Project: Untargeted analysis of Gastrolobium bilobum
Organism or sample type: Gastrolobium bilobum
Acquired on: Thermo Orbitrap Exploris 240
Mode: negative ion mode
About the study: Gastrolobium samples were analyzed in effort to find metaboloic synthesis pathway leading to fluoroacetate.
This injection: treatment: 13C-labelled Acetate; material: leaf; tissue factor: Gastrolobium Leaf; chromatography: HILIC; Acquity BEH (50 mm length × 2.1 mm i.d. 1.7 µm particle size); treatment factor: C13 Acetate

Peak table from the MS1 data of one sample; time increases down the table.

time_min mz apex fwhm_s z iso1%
2.11 204.0856 7.1e4 3 - -
2.11 285.9900 1.4e5 1 - -
2.11 127.0513 9.6e4 1 - -
2.12 104.0352 5.7e5 0 - -
2.12 273.9787 1.5e5 2 - -
2.12 207.0510 8.2e4 4 - -
2.12 365.0212 5.8e4 2 - -
2.12 318.0806 2.8e5 1 - -
2.12 272.0865 1.5e5 1 - -
2.12 547.1878 1.5e5 1 - -
2.12 345.0913 1.3e5 1 - -
2.12 189.0130 1.0e5 1 - -
2.12 299.0975 9.0e4 1 - -
2.12 68.9959 9.0e4 1 - -
2.12 469.1177 7.3e4 1 - -
2.12 408.8811 4.9e4 1 - -
2.12 172.0228 2.8e5 1 - -
2.12 290.9688 1.6e5 1 - -
2.12 288.0312 1.4e5 1 - -
2.12 418.1202 9.9e4 1 - -
2.12 290.9525 7.5e4 5 - -
2.12 150.0489 5.9e4 2 - -
2.12 343.0983 5.2e4 1 - -
2.12 231.0600 2.3e5 1 - -
2.12 258.0708 2.3e5 1 - -
2.12 249.9422 2.0e5 2 - -
2.12 311.0222 1.4e5 1 - -
2.12 216.0239 1.2e5 1 - -
2.12 236.0776 9.9e4 1 - -
2.12 267.0211 9.7e4 1 - -
2.12 302.0720 8.8e4 1 - -
2.12 333.0416 4.9e4 2 - -
2.12 331.9842 5.5e5 1 1 19
2.12 357.1039 4.7e5 1 1 15
2.12 401.1301 4.0e5 1 1 19
2.12 243.0346 3.8e5 2 - -
2.12 341.1087 2.6e5 1 - -
2.12 203.9367 1.3e5 4 - -
2.12 248.9216 7.7e4 1 - -
2.12 362.8754 6.3e4 2 - -
2.12 141.9364 5.7e4 2 - -
2.12 417.0788 5.2e4 1 - -
2.13 327.0932 2.3e5 1 - -
2.13 441.0713 9.4e4 1 - -
2.13 454.1202 9.1e4 1 - -
2.13 527.1189 8.5e4 1 - -
2.13 338.0547 8.4e4 1 - -
2.13 325.0774 8.2e4 1 - -
2.13 238.0429 3.4e5 1 - -
2.13 301.9484 3.0e5 1 - -
2.13 355.0459 2.3e5 1 - -
2.13 274.9725 2.2e5 1 - -
2.13 173.0090 1.8e5 2 - -
2.13 175.9417 1.4e5 2 - -
2.13 186.9342 1.3e5 3 - -
2.13 355.1107 1.2e5 1 - -
2.13 349.0364 1.1e5 3 - -
2.13 393.0627 9.9e4 1 - -
2.13 142.9446 9.2e4 2 - -
2.13 57.9833 4.9e4 1 - -
2.13 89.0244 4.8e5 2 - -
2.13 438.1115 3.1e5 1 - -
2.13 341.0950 2.1e5 1 - -
2.13 289.0402 2.0e5 1 - -
2.13 227.0552 1.3e5 5 - -
2.13 339.0371 1.2e5 1 - -
2.13 143.9520 1.2e5 5 - -
2.13 527.1563 3.8e5 1 - -
2.13 549.1382 3.6e5 1 - -
2.13 188.9416 3.2e5 2 1 20
2.13 176.0443 2.2e5 1 - -
2.13 185.9473 1.7e5 4 - -
2.13 425.0760 1.7e5 1 - -
2.13 135.0208 1.3e5 1 - -
2.13 157.9314 1.3e5 4 - -
2.14 68.0016 1.3e5 1 - -
2.14 72.0091 1.1e5 1 - -
2.14 291.0694 1.1e5 1 - -
2.14 189.9403 9.0e4 2 - -
2.14 443.0865 7.0e4 1 - -
2.14 307.1009 4.0e5 1 - -
2.14 129.0193 3.4e5 4 - -
2.14 158.0208 2.1e5 1 - -
2.14 115.0149 2.0e5 1 - -
2.14 365.0658 1.7e5 1 - -
2.14 115.0037 6.3e4 2 - -
2.14 100.9336 1.0e5 2 - -
2.14 144.9235 1.0e5 2 - -
2.14 230.9712 9.7e4 2 - -
2.14 186.9816 7.8e4 1 - -
2.14 126.9050 6.9e4 1 - -
2.14 195.0331 5.4e4 1 - -
2.14 135.0299 3.6e5 3 - -
2.14 114.0197 1.9e5 1 - -
2.14 111.0088 1.2e5 2 - -
2.14 168.9711 9.6e4 1 - -
2.14 103.0037 7.6e4 2 - -
2.15 161.0455 1.2e5 3 - -
2.15 493.0737 1.0e5 2 - -
2.15 118.0509 6.2e4 1 - -
